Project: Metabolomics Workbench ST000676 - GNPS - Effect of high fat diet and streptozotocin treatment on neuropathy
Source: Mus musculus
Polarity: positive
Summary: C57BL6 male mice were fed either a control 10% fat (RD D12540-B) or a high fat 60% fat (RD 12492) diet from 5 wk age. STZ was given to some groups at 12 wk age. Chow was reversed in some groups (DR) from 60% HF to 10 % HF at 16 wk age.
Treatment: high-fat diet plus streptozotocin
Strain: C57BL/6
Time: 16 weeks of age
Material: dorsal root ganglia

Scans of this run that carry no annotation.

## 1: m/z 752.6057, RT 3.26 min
          Peak m/z  RelativeIntensity
-------------------------------------
           121.024                  2
           167.032                  6
           178.123                  3
           221.178                 23
           250.166                  3
           250.178                 20
           266.166                 14
           270.314                  3
           279.160                  4
           294.164                  4
           362.286                  3
           362.307                 11
           367.276                  7
           391.285                 27
           408.309                100
           413.267                  4
           690.497                  5
           690.511                  8
           692.500                 13
           701.408                  2
           752.597                 34

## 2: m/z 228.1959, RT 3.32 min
          Peak m/z  RelativeIntensity
-------------------------------------
            67.056                  9
            69.071                  4
            79.055                  5
            81.071                 11
            83.084                 10
            91.054                  2
            93.069                  5
            95.085                 25
            97.061                  4
            97.100                  7
           107.088                  3
           109.104                 14
           111.078                  3
           119.086                  4
           121.097                  4
           123.118                  3
           127.087                  4
           133.102                 10
           135.118                  3
           147.116                  4
           149.131                  3
           151.143                  4
           175.147                 37
           193.158                 29
           210.192                  3
           211.166                 20
           211.181                  3
           228.198                100

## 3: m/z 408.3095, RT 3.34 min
          Peak m/z  RelativeIntensity
-------------------------------------
            57.072                  2
            71.085                  2
            81.020                  6
            94.028                  2
            95.089                  2
           113.132                  2
           121.029                  3
           136.045                  3
           149.022                100
           164.100                  2
           167.034                 17
           178.118                  3
           192.132                  2
           195.124                  4
           206.150                  4
           220.165                  3
           221.175                 34
           222.187                  2
           248.156                  2
           249.171                  3
           250.179                 38
           261.154                  7
           266.173                 10
           279.161                 11
           294.167                  3
           362.298                 10
           391.283                 75
           408.305                 53

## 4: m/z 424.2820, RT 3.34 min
          Peak m/z  RelativeIntensity
-------------------------------------
            58.066                  7
            59.062                  4
            88.110                  2
            96.994                  6
           135.080                  3
           140.143                 16
           141.149                  7
           149.059                  6
           150.066                  4
           237.148                 44
           239.150                 11
           239.163                  5
           266.156                 23
           270.310                  7
           270.318                  6
           309.217                 16
           310.141                  8
           323.227                 79
           366.355                  7
           383.253                 21
           389.342                  5
           407.340                  2
           424.284                100

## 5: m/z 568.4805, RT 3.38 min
          Peak m/z  RelativeIntensity
-------------------------------------
            89.062                  1
           133.085                  3
           155.032                  1
           177.110                  2
           221.135                  1
           256.301                  1
           265.159                  1
           270.314                  3
           270.327                  1
           271.321                  1
           284.295                 57
           285.166                  5
           285.297                 57
           313.309                  1
           327.199                  3
           357.332                  1
           486.370                  1
           507.427                  1
           508.232                  3
           508.289                  1
           550.217                  1
           550.465                  1
           551.450                 25
           568.479                100

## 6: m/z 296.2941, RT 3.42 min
          Peak m/z  RelativeIntensity
-------------------------------------
           121.030                  3
           149.023                100
           205.085                 18
           279.159                 24
           296.295                 13

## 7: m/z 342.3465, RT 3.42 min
          Peak m/z  RelativeIntensity
-------------------------------------
            59.063                 13
           268.270                  1
           282.315                  3
           284.296                 22
           301.071                  2
           301.140                100
           324.324                  4
           324.350                  2
           324.367                  3
           324.387                  1
           325.310                  3

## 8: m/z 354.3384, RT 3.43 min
          Peak m/z  RelativeIntensity
-------------------------------------
            55.060                  2
            57.072                  2
            59.062                  3
            67.054                  1
            69.074                  2
            70.066                  1
            71.050                  3
            71.090                  3
            74.100                  1
            76.078                  1
            81.073                  1
            83.087                  1
            88.080                  1
            95.088                  2
           103.078                  2
           123.116                  1
           139.150                  1
           231.200                  2
           252.167                  2
           284.296                 26
           294.277                  1
           296.297                  3
           308.313                  2
           319.297                  3
           336.360                 77
           337.310                 16
           337.338                  7
           354.339                100

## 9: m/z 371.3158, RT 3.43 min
          Peak m/z  RelativeIntensity
-------------------------------------
            57.074                  5
            59.060                 18
            59.064                 16
            83.048                  3
            88.114                100
           111.043                  6
           128.953                  3
           129.054                 53
           147.067                 25
           241.174                  3
           241.186                  8
           259.193                 28
           270.312                 40
           285.303                 12
           354.324                 10
           354.348                 16

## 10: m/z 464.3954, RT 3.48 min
          Peak m/z  RelativeIntensity
-------------------------------------
            74.098                100
            86.098                  6
            88.113                 21
           102.127                  5
           125.000                 15
           149.027                  7
           171.143                  5
           180.977                 13
           184.071                 14
           270.311                 10
           297.287                  4
           306.276                 25
           341.022                  5
           343.023                  7
           391.284                  6
           404.239                  7
           423.323                 45
           429.099                 18
           441.330                  4
           447.099                 13
           447.133                  5

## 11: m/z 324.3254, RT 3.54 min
          Peak m/z  RelativeIntensity
-------------------------------------
            57.072                  3
            59.053                  1
            85.105                  1
           110.100                  1
           149.022                 18
           193.140                  2
           205.087                  6
           242.239                  1
           279.087                  1
           279.158                 11
           282.277                  1
           307.190                  3
           307.259                  3
           324.324                100

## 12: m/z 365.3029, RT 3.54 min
          Peak m/z  RelativeIntensity
-------------------------------------
            88.117                  1
           109.100                  3
           137.136                  2
           149.096                  1
           187.114                  2
           252.055                  2
           260.976                  1
           320.293                  4
           320.305                  1
           347.189                  3
           347.229                  2
           347.324                 10
           365.305                100

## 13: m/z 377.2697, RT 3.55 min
          Peak m/z  RelativeIntensity
-------------------------------------
            57.074                 12
            71.088                 12
            99.118                 12
           113.132                  6
           149.024                 71
           167.032                  4
           196.939                  4
           217.051                  5
           247.136                  6
           256.964                 29
           261.042                  7
           261.150                 21
           265.146                 10
           268.255                  2
           279.159                  7
           316.910                  1
           342.309                 12
           360.299                  5
           360.320                 15
           377.268                100

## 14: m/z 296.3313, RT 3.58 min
          Peak m/z  RelativeIntensity
-------------------------------------
            83.086                  2
            97.101                  1
           121.028                  3
           149.023                100
           205.086                 17
           279.158                 17
           296.332                 90

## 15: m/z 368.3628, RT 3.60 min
          Peak m/z  RelativeIntensity
-------------------------------------
            59.062                100
            71.063                 15
            86.062                  5
            88.114                 50
            89.116                 18
           102.091                  5
           164.104                  5
           239.233                  2
           308.331                  7
           323.318                  5
           333.278                  7
           350.329                  5
           350.349                 19
           350.378                 23
           351.231                  7

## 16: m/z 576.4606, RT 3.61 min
          Peak m/z  RelativeIntensity
-------------------------------------
           149.022                  4
           205.086                  3
           279.099                  2
           279.162                  4
           298.310                100
           298.344                 30

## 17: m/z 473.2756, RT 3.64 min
          Peak m/z  RelativeIntensity
-------------------------------------
            59.062                  5
            59.079                  1
            88.110                  2
           231.011                  2
           263.034                  3
           263.053                  4
           301.148                  3
           305.097                  3
           305.138                  1
           307.106                  1
           342.303                  2
           361.148                  7
           361.167                  5
           368.998                  2
           413.266                 43
           414.265                  2
           415.269                  5
           417.214                 37
           428.918                  1
           473.277                100

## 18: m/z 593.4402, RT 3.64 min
          Peak m/z  RelativeIntensity
-------------------------------------
            89.061                  2
           133.085                  3
           149.023                  8
           177.113                  4
           205.085                  8
           279.159                 30
           284.294                 45
           284.322                  3
           296.299                  2
           296.332                 61
           298.314                 11
           298.340                  3
           310.300                  2
           310.315                  4
           313.135                  3
           341.337                  1
           353.250                  2
           355.803                  1
           429.234                  2
           471.168                  2
           531.239                  2
           533.136                  3
           576.422                  3
           576.466                  5
           584.915                  5
           584.939                  3
           591.563                  2
           593.443                100

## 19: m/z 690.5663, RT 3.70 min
          Peak m/z  RelativeIntensity
-------------------------------------
           149.022                  1
           261.144                  1
           298.309                  1
           298.349                 12
           299.348                 20
           300.285                  1
           300.333                  1
           300.349                  5
           301.147                  1
           391.281                  2
           392.296                  1
           393.295                  3
           395.394                  1
           549.418                  1
           553.281                  1
           575.515                  3
           630.553                  1
           688.376                  1
           690.566                100

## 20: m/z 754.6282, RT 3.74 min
          Peak m/z  RelativeIntensity
-------------------------------------
           289.106                  1
           296.331                  2
           297.324                  1
           297.342                  1
           298.313                  9
           298.345                 31
           345.164                  1
           401.221                  5
           401.258                  1
           414.257                  1
           457.284                 12
           459.300                  1
           459.336                  1
           476.323                  1
           532.279                  1
           754.622                100

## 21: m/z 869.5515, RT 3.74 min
          Peak m/z  RelativeIntensity
-------------------------------------
           412.454                  1
           413.265                 13
           479.268                100
           479.393                  2
           866.810                  2
           869.550                 93

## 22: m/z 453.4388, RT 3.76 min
          Peak m/z  RelativeIntensity
-------------------------------------
            59.063                 26
            88.110                  3
            88.118                  3
           121.103                  1
           149.129                  1
           239.158                  3
           337.322                  3
           364.292                  2
           366.336                  3
           371.170                  4
           392.992                  1
           413.264                  4
           435.427                  3
           453.445                100

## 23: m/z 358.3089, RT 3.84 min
          Peak m/z  RelativeIntensity
-------------------------------------
            91.053                  2
            95.085                  2
           102.127                  1
           151.152                  1
           152.065                  3
           165.066                  1
           166.082                  4
           215.027                  1
           228.101                  3
           229.034                  1
           238.030                  1
           247.051                  2
           256.968                 15
           298.307                  2
           298.322                  3
           323.324                  2
           323.335                  3
           340.346                  3
           340.367                  3
           341.095                 55
           341.166                  2
           341.292                  1
           341.307                  6
           341.339                  4
           341.351                  4
           358.311                100

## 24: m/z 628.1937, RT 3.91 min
          Peak m/z  RelativeIntensity
-------------------------------------
            73.047                  1
           147.065                  1
           149.044                  2
           207.031                  6
           223.063                 23
           241.075                  3
           250.968                  1
           265.020                  2
           267.000                 19
           281.050                 18
           284.329                  1
           285.016                  1
           297.083                  8
           339.032                  1
           341.017                 17
           355.069                 86
           371.101                100
           389.101                  1
           389.118                  2
           415.036                  1
           429.087                 15
           445.121                 31
           519.129                  1
           577.116                  2
           593.159                  9
           593.461                  2
           611.169                  9
           628.196                 96

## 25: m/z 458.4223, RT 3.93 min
          Peak m/z  RelativeIntensity
-------------------------------------
            59.062                 10
            88.112                100
           153.017                 15
           153.033                  8
           159.064                 11
           165.097                  8
           217.207                  9
           284.334                 12
           284.348                 13
           285.330                 13
           315.185                  8
           338.249                  9
           346.167                 29
           363.353                 12
           377.304                 22
           381.293                 15
           381.303                 61
           398.227                 13
           398.296                 40
           398.310                 11
           402.216                 20
           402.236                 37
           417.276                 23
           423.370                 38
           441.300                 13
           441.322                 38
           441.349                 29
           441.401                 28

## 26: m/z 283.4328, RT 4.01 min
          Peak m/z  RelativeIntensity
-------------------------------------
            57.073                  9
            71.089                 19
           109.103                 19
           114.964                100
           179.111                 12
           181.983                 24
           227.083                 55
           265.265                 15

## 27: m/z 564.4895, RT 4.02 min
          Peak m/z  RelativeIntensity
-------------------------------------
           284.330                 64
           285.334                100
           286.338                 57
           564.491                 27

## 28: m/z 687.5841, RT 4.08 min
          Peak m/z  RelativeIntensity
-------------------------------------
           149.023                  4
           279.159                  4
           280.163                  2
           284.331                100
           285.335                  1
           368.393                  1
           391.287                  7
           392.288                 10
           687.590                 54

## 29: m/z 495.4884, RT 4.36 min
          Peak m/z  RelativeIntensity
-------------------------------------
            59.063                  1
            88.115                  2
           102.131                  2
           103.094                  1
           110.058                  1
           140.139                  1
           208.169                  1
           268.285                  2
           301.144                  4
           327.083                  1
           349.345                  2
           374.928                  2
           411.160                  3
           411.181                  2
           413.271                 68
           453.243                  3
           460.455                  2
           477.482                 30
           478.439                  1
           478.462                  1
           478.483                  1
           495.488                100

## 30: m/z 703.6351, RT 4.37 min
          Peak m/z  RelativeIntensity
-------------------------------------
           149.023                  5
           184.077                 11
           261.152                  6
           279.154                  5
           284.332                100
           285.335                 67
           312.326                 40
           312.361                 29
           313.226                 16
           313.335                 17
           313.371                 45
           338.376                  2
           391.275                 10
           392.267                 13
           392.286                 18
           420.369                  4
           420.392                  4
           668.485                 10
           686.525                  8

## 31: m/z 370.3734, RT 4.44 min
          Peak m/z  RelativeIntensity
-------------------------------------
            55.058                  3
            59.062                 18
            88.109                  9
            99.079                  6
           163.144                  7
           173.133                  3
           254.288                 14
           280.310                  2
           282.319                  9
           296.340                  4
           299.316                 10
           310.310                 11
           310.323                  5
           312.323                 40
           312.340                 16
           328.316                 38
           334.344                 25
           335.340                  3
           352.321                 16
           352.356                100
           352.386                 57
           352.430                  8
           353.304                  5
           353.329                 13
           353.347                 25
           353.368                  5

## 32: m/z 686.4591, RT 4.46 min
          Peak m/z  RelativeIntensity
-------------------------------------
            71.085                  1
           113.135                  3
           149.023                 31
           167.033                  6
           205.085                  9
           261.152                  4
           270.306                  1
           279.157                 38
           284.337                  1
           296.305                  3
           296.332                  7
           391.283                100
           408.300                  2
           408.320                  3
           686.461                 12

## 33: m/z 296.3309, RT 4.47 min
          Peak m/z  RelativeIntensity
-------------------------------------
           121.028                  4
           149.023                100
           205.086                 18
           279.159                 20
           296.331                 12

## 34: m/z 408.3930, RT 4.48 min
          Peak m/z  RelativeIntensity
-------------------------------------
            57.071                  1
            71.086                  3
           113.132                  4
           121.029                  2
           149.022                100
           167.032                 16
           261.150                  4
           279.158                 12
           391.283                 79
           391.330                  2

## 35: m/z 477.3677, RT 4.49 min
          Peak m/z  RelativeIntensity
-------------------------------------
            59.062                 18
            59.069                  3
           135.120                  1
           149.064                  1
           321.163                  2
           376.289                 17
           390.333                  1
           436.306                 75
           459.397                  4
           459.418                  4
           459.445                  2
           460.289                  8
           477.366                100

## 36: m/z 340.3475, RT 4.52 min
          Peak m/z  RelativeIntensity
-------------------------------------
            70.066                  2
            71.086                  2
           254.284                100
           270.277                  2
           270.316                  6
           280.300                 11
           284.294                  4
           295.292                  1
           298.310                 50
           305.312                  7
           322.310                  2
           323.321                 14

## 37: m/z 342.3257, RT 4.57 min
          Peak m/z  RelativeIntensity
-------------------------------------
           254.282                  3
           254.297                  1
           255.288                  4
           256.291                  7
           282.313                  4
           296.329                  5
           299.317                  1
           300.324                  1
           301.140                100
           324.327                 11
           324.363                 21
           325.314                  3

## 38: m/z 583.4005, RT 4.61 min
          Peak m/z  RelativeIntensity
-------------------------------------
           111.093                 58
           270.317                  2
           270.332                  2
           405.275                  1
           473.322                  6
           523.271                  3
           583.399                100

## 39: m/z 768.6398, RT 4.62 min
          Peak m/z  RelativeIntensity
-------------------------------------
           296.293                  1
           296.331                 24
           361.193                  7
           417.258                 15
           471.835                  1
           473.318                100
           490.344                 17
           768.639                 22

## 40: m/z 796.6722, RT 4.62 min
          Peak m/z  RelativeIntensity
-------------------------------------
           324.325                 16
           324.361                 92
           473.330                  6
           518.378                  2
           778.530                  2
           796.669                100

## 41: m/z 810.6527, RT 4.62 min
          Peak m/z  RelativeIntensity
-------------------------------------
           305.131                  2
           338.340                  7
           338.376                 27
           354.253                  2
           361.194                 11
           372.277                  2
           373.257                  1
           389.271                  1
           390.287                  1
           391.275                  2
           417.255                 19
           473.316                 81
           631.529                  2
           669.531                  1
           793.503                  2
           810.660                100

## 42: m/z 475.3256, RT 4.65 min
          Peak m/z  RelativeIntensity
-------------------------------------
           249.068                  4
           250.071                  7
           251.074                  4
           270.309                  1
           305.133                  3
           306.130                 12
           307.135                 10
           361.193                  6
           362.196                 24
           363.197                 44
           417.256                  2
           418.261                 12
           419.262                 39
           473.820                  1
           475.325                100

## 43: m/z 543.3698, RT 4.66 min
          Peak m/z  RelativeIntensity
-------------------------------------
            71.061                 17
           442.295                  1
           508.332                  1
           543.375                100

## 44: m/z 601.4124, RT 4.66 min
          Peak m/z  RelativeIntensity
-------------------------------------
            87.055                 28
           129.101                100
           290.283                 11
           426.329                  8
           541.349                  9
           601.406                 99

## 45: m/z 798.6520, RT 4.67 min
          Peak m/z  RelativeIntensity
-------------------------------------
           113.129                  1
           149.023                 18
           167.037                  4
           184.071                  8
           261.145                  4
           279.152                 12
           325.329                  4
           325.357                  8
           326.285                 22
           326.309                  3
           326.339                 44
           326.374                 97
           361.186                  8
           361.200                  2
           391.284                100
           417.242                  7
           417.260                 14
           473.320                 52
           521.461                  3
           780.520                  8
           780.562                 26

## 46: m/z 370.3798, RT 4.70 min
          Peak m/z  RelativeIntensity
-------------------------------------
            59.063                 58
            59.087                  2
           167.140                  2
           254.282                  1
           282.315                  7
           298.315                  5
           310.309                  2
           312.325                 28
           335.331                  4
           352.359                  7
           353.344                  8
           370.378                100

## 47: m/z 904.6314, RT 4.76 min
          Peak m/z  RelativeIntensity
-------------------------------------
           284.330                 42
           565.236                  3
           565.258                  1
           621.311                 15
           842.971                  1
           887.657                  1
           904.638                100

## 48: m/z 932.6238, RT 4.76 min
          Peak m/z  RelativeIntensity
-------------------------------------
           312.325                 12
           312.345                  2
           312.370                  5
           473.310                  2
           621.295                 19
           621.319                 68
           672.504                  4
           872.474                  3
           896.430                  2
           929.689                  7
           932.631                100

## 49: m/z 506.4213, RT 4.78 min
          Peak m/z  RelativeIntensity
-------------------------------------
            88.113                 61
           149.022                  1
           178.088                  1
           226.252                  1
           265.058                  4
           321.123                  5
           377.186                 18
           429.239                  1
           433.256                 17
           471.222                  1
           489.311                 35
           489.353                  1
           489.421                  2
           504.793                  2
           504.827                  5
           506.417                100

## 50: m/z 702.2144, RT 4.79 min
          Peak m/z  RelativeIntensity
-------------------------------------
           147.068                  1
           207.028                  3
           223.064                  9
           267.002                  6
           281.051                  7
           297.081                  7
           312.314                  1
           315.102                  2
           324.987                  2
           341.007                  3
           341.022                 10
           355.068                 31
           371.102                 36
           389.094                  1
           389.128                  1
           391.280                  3
           415.035                  1
           429.090                 21
           445.120                 33
           463.124                  1
           503.115                  2
           519.143                  4
           642.188                  2
           643.276                  1
           651.149                  4
           667.182                 15
           699.976                  2
           702.214                100

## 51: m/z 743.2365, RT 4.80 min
          Peak m/z  RelativeIntensity
-------------------------------------
            59.064                  4
           270.313                 29
           271.309                  4
           352.385                  1
           743.240                100
